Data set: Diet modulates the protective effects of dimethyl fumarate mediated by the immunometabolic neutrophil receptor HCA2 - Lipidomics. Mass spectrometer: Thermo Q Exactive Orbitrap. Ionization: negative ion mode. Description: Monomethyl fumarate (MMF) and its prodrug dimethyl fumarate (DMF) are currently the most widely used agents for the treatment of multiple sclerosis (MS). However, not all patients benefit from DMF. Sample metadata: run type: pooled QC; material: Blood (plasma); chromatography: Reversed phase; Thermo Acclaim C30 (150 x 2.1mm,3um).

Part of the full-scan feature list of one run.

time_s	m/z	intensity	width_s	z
817	894.665	9.4e4	16	-
817	676.400	7.1e4	16	-
817	612.560	6.7e4	12	1
817	720.395	6.7e4	11	-
817	748.533	4.7e4	26	-
817	566.554	3.8e4	12	-
819	916.651	8.4e4	19	1
821	1062.590	4.6e5	42	1
821	764.564	1.9e5	14	1
821	1034.741	1.5e5	12	1
821	1402.528	6.8e4	21	1
821	988.735	6.2e4	12	1
821	1079.578	5.5e4	27	-
821	1147.564	4.8e4	29	1
821	1256.521	4.6e4	26	-
821	1212.582	4.2e4	25	1
821	832.549	4.2e4	7	-
821	1102.728	4.2e4	9	-
821	1348.558	3.7e4	12	-
823	1130.578	3.1e5	42	1
823	1198.566	2.3e5	17	1
823	563.554	1.8e5	12	1
823	1266.552	1.5e5	36	1
823	1334.540	1.1e5	19	1
823	1344.493	6.5e4	12	1
823	1276.506	6.3e4	36	1
823	998.578	5.4e4	14	1
823	1470.517	5.0e4	17	1
823	1144.594	4.9e4	36	-
823	1188.534	4.0e4	14	-
823	1280.568	3.8e4	24	1
823	858.541	3.6e4	19	1
823	1215.554	3.4e4	35	-
824	862.601	5.5e5	17	1
824	609.560	4.5e5	12	1
824	626.551	1.9e5	12	1
824	794.575	1.3e5	15	1
824	930.589	1.1e5	14	1
824	599.532	8.1e4	12	1
824	805.648	8.0e4	17	-
824	800.613	6.1e4	22	-
824	888.628	4.5e4	8	-
824	1066.566	4.3e4	12	1
824	854.632	3.8e4	12	-
829	875.690	5.1e5	17	1
829	870.625	1.6e5	19	1
829	943.677	9.5e4	14	1
829	1355.844	7.0e4	14	1
829	896.642	5.5e4	23	-
829	958.620	5.0e4	19	-
829	1011.666	4.8e4	11	-
829	815.667	4.7e4	14	-
829	1026.607	3.6e4	19	-
831	890.632	4.1e5	17	1
831	1115.615	1.6e5	19	1
831	904.573	1.6e5	15	1
831	1183.602	1.2e5	19	1
831	989.595	7.5e4	17	1
831	972.561	7.1e4	15	1
831	1510.904	7.0e4	13	1
831	1040.549	5.9e4	15	-
831	822.567	4.6e4	11	-
831	688.591	4.5e4	14	-
831	1011.588	4.2e4	31	-
831	1193.557	3.9e4	19	1
831	1108.537	3.4e4	10	-
834	783.641	6.1e5	15	1
834	1604.869	6.1e5	14	1
834	780.639	5.5e5	13	1
834	979.639	4.2e5	15	1
834	754.579	2.9e5	15	1
834	1047.628	2.4e5	22	1
834	1469.396	1.6e5	13	1
834	816.617	1.4e5	15	1
834	1503.389	1.3e5	8	1
834	636.597	1.2e5	13	1
834	1646.979	1.2e5	13	1
834	1537.381	1.1e5	10	-
834	1740.847	9.5e4	14	1
834	894.628	8.7e4	11	-
834	1571.375	8.5e4	10	-
834	682.602	8.3e4	13	1
834	1550.896	8.2e4	14	1
834	870.667	7.8e4	11	-
834	926.919	7.8e4	13	2
834	1522.813	7.7e4	13	1
834	1387.874	7.4e4	13	1
834	1251.589	6.7e4	22	1
834	1057.583	5.7e4	15	-
834	1125.571	5.5e4	17	1
834	960.914	5.0e4	12	2
834	762.569	4.9e4	17	-
834	892.925	4.8e4	14	2
834	1591.805	4.8e4	10	-
834	2283.515	4.6e4	11	1
834	1639.866	4.5e4	10	-
834	1618.887	4.3e4	12	1
834	367.225	4.2e4	10	-
834	1129.628	3.8e4	19	-
834	367.476	3.7e4	10	-
834	994.907	3.5e4	15	-
837	610.581	4.2e5	12	1
837	857.680	3.5e5	30	1
837	956.670	2.9e5	12	1
837	656.587	2.9e5	12	1
837	878.653	2.8e5	12	1
837	905.673	2.5e5	10	1
837	1008.723	2.3e5	17	1
837	1672.857	2.3e5	14	1
837	962.720	1.1e5	10	1
837	932.709	1.1e5	10	-
837	925.668	8.8e4	27	1
837	673.577	8.7e4	12	1
837	1024.659	8.1e4	12	1
837	646.558	8.0e4	9	-
837	1076.711	6.3e4	12	1
837	1319.579	5.2e4	21	1
837	1061.641	5.0e4	19	1
837	1808.830	4.4e4	15	1
837	1092.647	4.1e4	9	-
837	1594.839	3.4e4	12	-
840	1452.900	1.4e5	12	1
840	993.655	5.2e4	28	1
842	1219.811	6.5e4	11	1
843	828.597	3.7e5	15	1
843	846.568	3.2e5	10	1
843	788.585	3.0e5	15	1
843	1500.921	2.7e5	12	1
843	849.675	2.4e5	15	1
843	820.612	1.8e5	22	1
843	914.556	1.4e5	15	1
843	982.544	1.2e5	15	1
843	896.586	9.8e4	18	1
843	1050.531	8.6e4	16	1
843	706.531	6.7e4	13	1
843	1118.517	6.0e4	18	1
843	790.544	5.3e4	10	1
843	964.574	5.2e4	12	1
843	740.564	4.7e4	14	1
843	1032.562	4.2e4	12	1
843	856.573	3.9e4	10	1
843	1186.506	3.6e4	8	-
843	941.665	3.5e4	12	-
843	1568.908	3.4e4	10	1
846	869.651	2.1e5	22	-
846	918.664	1.3e5	19	1
846	864.617	1.0e5	19	1
846	874.680	8.8e4	14	-
846	924.512	3.4e4	25	-
848	752.564	3.1e5	13	1
848	766.580	2.3e5	13	1
848	1265.816	1.1e5	13	1
848	820.554	5.8e4	13	1
848	998.644	4.9e4	13	1
848	834.568	3.6e4	11	-
850	862.668	5.0e5	13	1
850	757.626	1.8e5	21	1
850	930.656	1.4e5	13	1
850	852.636	1.2e5	13	1
850	1089.602	7.5e4	23	1
850	954.630	7.3e4	21	1
852	1021.616	1.1e5	23	1
852	662.613	7.5e4	13	1
852	708.619	5.1e4	14	1
852	1178.785	4.8e4	12	1
854	812.586	2.3e5	15	1
854	1157.589	5.1e4	23	1
854	992.556	3.4e4	30	1
856	884.644	7.7e5	21	1
856	870.568	5.2e5	13	1
856	914.615	2.8e5	21	1
856	938.556	2.5e5	15	1
856	1006.543	2.1e5	11	1
856	982.603	2.0e5	19	1
856	953.627	1.7e5	23	-
856	1074.530	1.3e5	13	1
856	1142.516	9.0e4	11	1
856	948.512	8.1e4	13	1
856	1016.500	6.1e4	11	1
856	1254.553	5.9e4	19	1
856	1088.606	5.3e4	20	-
856	1084.486	4.2e4	11	1
856	880.574	4.2e4	13	-
856	1060.545	4.0e4	21	1
856	1323.332	3.9e4	8	1
859	906.589	1.9e5	13	1
859	786.606	1.6e5	19	1
859	869.682	1.2e5	20	1
859	952.632	1.2e5	19	-
859	974.576	1.1e5	13	1
859	1118.578	1.1e5	19	1
859	1193.795	8.6e4	13	1
859	1042.565	8.0e4	13	1
859	1186.567	7.0e4	19	1
859	1020.620	6.6e4	19	-
859	1210.503	6.2e4	13	1
859	1110.552	5.3e4	13	1
859	1147.788	4.6e4	13	1
859	1225.578	4.2e4	23	-
859	1128.532	4.1e4	21	-
859	1322.541	3.9e4	21	1
859	1278.488	3.8e4	15	1
860	840.661	7.2e5	13	1
860	892.648	6.3e5	24	1
860	910.659	4.2e5	20	-
860	794.656	3.3e5	10	1
860	908.645	2.0e5	21	1
860	1050.591	1.3e5	21	1
860	830.634	1.1e5	8	-
860	960.636	9.0e4	20	1
860	978.647	8.0e4	18	-
860	1028.626	5.7e4	20	1
860	976.635	4.6e4	15	1
860	1046.637	4.4e4	15	-
860	1096.613	4.1e4	15	1
860	1178.541	3.6e4	10	1
860	966.701	3.4e4	10	-
862	826.682	7.4e5	13	1
862	940.675	2.4e5	13	1
862	889.678	1.2e5	15	1
862	1008.664	6.6e4	11	1
862	854.676	4.6e4	10	-
862	944.678	4.3e4	35	-
862	916.714	3.9e4	8	-
865	1225.820	1.5e5	13	1
865	1179.816	1.0e5	13	1
865	864.660	8.7e4	20	1
865	716.527	5.5e4	13	-
865	1293.806	4.3e4	11	1
867	670.904	6.0e4	28	-
869	689.411	5.6e5	11	1
869	866.632	5.2e5	18	1
869	848.582	4.0e5	11	1
869	679.382	3.5e5	11	-
869	692.385	3.1e5	11	1
869	734.446	2.9e5	11	1
869	720.394	2.6e5	11	1
869	588.900	2.0e5	33	-
869	520.912	1.9e5	33	-
869	710.364	1.8e5	11	-
869	663.372	1.7e5	11	-
869	916.571	1.7e5	16	1
869	673.400	1.7e5	11	-
869	984.559	1.6e5	13	1
869	656.888	1.4e5	30	-
869	702.547	1.4e5	14	1
869	1052.545	1.2e5	11	1
869	472.835	1.1e5	24	-
869	742.579	1.1e5	14	1
869	724.876	1.1e5	28	-
869	821.327	1.0e5	11	-
869	724.417	1.0e5	11	-
869	602.916	9.1e4	30	-
869	339.201	9.0e4	61	-
869	452.924	8.3e4	30	-
869	926.525	8.2e4	11	-
869	1120.534	8.2e4	9	-
869	486.851	7.6e4	24	-
869	598.856	7.4e4	43	-
869	311.202	7.4e4	24	-
869	408.908	7.2e4	24	-
869	378.154	7.2e4	24	-
869	336.860	6.8e4	43	-
869	792.864	6.4e4	26	-
869	934.620	6.3e4	20	1
869	534.928	6.1e4	30	-
869	316.948	5.9e4	28	-
869	540.823	5.5e4	41	-
869	666.843	5.4e4	43	-
869	738.891	5.2e4	25	-
869	1188.520	5.1e4	20	1
869	608.811	5.0e4	22	-
869	476.778	4.5e4	72	-
869	734.831	4.3e4	43	-
869	1062.500	4.1e4	11	-
869	680.859	4.0e4	38	-
869	860.851	3.8e4	25	-
869	632.782	3.7e4	39	-
869	578.871	3.4e4	42	-
869	622.826	3.4e4	43	-
869	462.879	3.4e4	30	-
872	754.578	4.2e5	15	1
872	792.616	3.9e5	22	1
872	394.891	1.4e5	30	-
872	680.622	8.9e4	12	-
872	311.169	8.0e4	35	-
872	822.567	7.4e4	15	-
872	315.042	7.4e4	98	-
872	896.639	5.7e4	11	1
872	527.448	5.3e4	20	-
872	630.498	5.2e4	12	-
872	554.838	5.0e4	22	-
872	384.937	4.0e4	25	-
872	806.879	4.0e4	22	-
872	409.313	3.9e4	23	-
872	860.601	3.9e4	15	-
876	911.652	6.4e5	18	1
876	766.542	6.2e5	15	1
876	984.710	5.9e5	12	1
876	885.379	4.4e5	15	1
876	814.644	4.4e5	18	1
876	783.640	4.2e5	20	1
876	666.512	4.1e5	177	-
876	979.639	3.4e5	18	1
876	768.639	2.8e5	18	1
876	914.658	2.3e5	12	1
876	784.446	2.3e5	15	-
876	1047.627	2.2e5	20	1
876	875.350	2.2e5	15	1
876	774.417	1.9e5	15	1
876	836.642	1.8e5	15	1
876	1052.698	1.6e5	12	1
876	1115.614	1.5e5	20	1
876	1470.907	1.4e5	15	1
876	899.396	1.3e5	12	-
876	1183.601	1.3e5	18	1
876	656.513	1.3e5	15	1
876	862.600	1.2e5	15	-
876	1251.587	8.6e4	18	1
876	982.646	7.1e4	12	-
876	889.718	6.8e4	12	-
876	1319.576	6.6e4	18	1
876	989.594	6.5e4	15	-
876	1618.883	6.5e4	12	-
876	1125.570	4.9e4	12	-
876	796.589	4.6e4	19	-
876	1057.583	4.4e4	12	-
876	618.766	3.8e4	19	-
878	814.600	5.3e5	18	1
878	796.551	2.8e5	15	1
878	950.524	1.2e5	11	1
878	864.538	1.1e5	13	1
878	1508.924	9.6e4	13	-
878	932.526	9.5e4	18	-
878	734.500	8.7e4	75	-
878	882.586	8.7e4	11	-
878	1000.514	7.3e4	13	-
878	898.656	5.5e4	17	-
878	668.520	4.4e4	77	-
878	530.867	4.3e4	45	-
878	612.872	3.8e4	55	-
882	872.582	7.3e5	15	1
882	940.570	3.4e5	15	1
882	1008.557	2.6e5	11	-
882	1016.729	2.3e5	11	1
882	1076.545	2.0e5	13	-
882	901.365	1.9e5	11	1
882	682.529	1.1e5	11	-
882	665.538	1.1e5	11	-
882	655.510	1.1e5	11	-
882	970.724	1.0e5	11	1
882	758.609	7.8e4	15	-
882	886.617	7.4e4	13	1
882	913.401	6.9e4	11	-
884	818.630	6.9e5	25	1
884	894.662	5.6e5	23	1
884	911.394	3.8e5	14	-
884	810.460	2.6e5	14	1
884	800.433	2.2e5	11	-
884	962.650	1.1e5	15	-
884	824.474	7.1e4	11	-
884	954.606	5.8e4	15	-
886	1130.627	6.6e5	25	-
886	1198.617	3.8e5	25	1
886	914.554	3.5e5	11	1
886	1266.603	2.2e5	25	1
886	1276.557	1.2e5	25	-
890	1071.592	7.9e5	20	1
890	1017.621	6.9e5	17	1
890	957.601	6.3e5	10	1
890	1025.588	6.2e5	20	1
890	1591.249	4.6e5	10	1
890	1139.580	4.5e5	20	1
890	824.663	4.0e5	13	1
890	1816.279	3.9e5	12	1
890	1952.252	3.9e5	12	1
890	1007.663	3.1e5	20	1
890	924.506	3.1e5	14	-
890	1884.270	3.0e5	15	1
890	1207.569	3.0e5	29	1
890	704.561	2.5e5	17	-
890	983.620	2.3e5	23	1
890	1093.577	2.3e5	31	-
890	798.598	2.1e5	16	-
890	808.619	2.0e5	23	-
890	936.630	2.0e5	17	1
890	872.639	1.9e5	17	-
890	1002.606	1.7e5	17	-
890	2020.241	1.7e5	15	1
890	842.630	1.5e5	19	-
890	1153.599	1.4e5	20	-
890	2078.271	1.4e5	20	1
890	1103.531	1.4e5	20	-
890	1161.564	1.4e5	31	1
890	1070.592	1.2e5	14	-
890	1037.678	9.5e4	20	-
890	1023.594	7.9e4	17	-
892	742.540	6.5e5	17	1
892	2483.013	6.1e5	12	1
892	2551.003	6.0e5	12	1
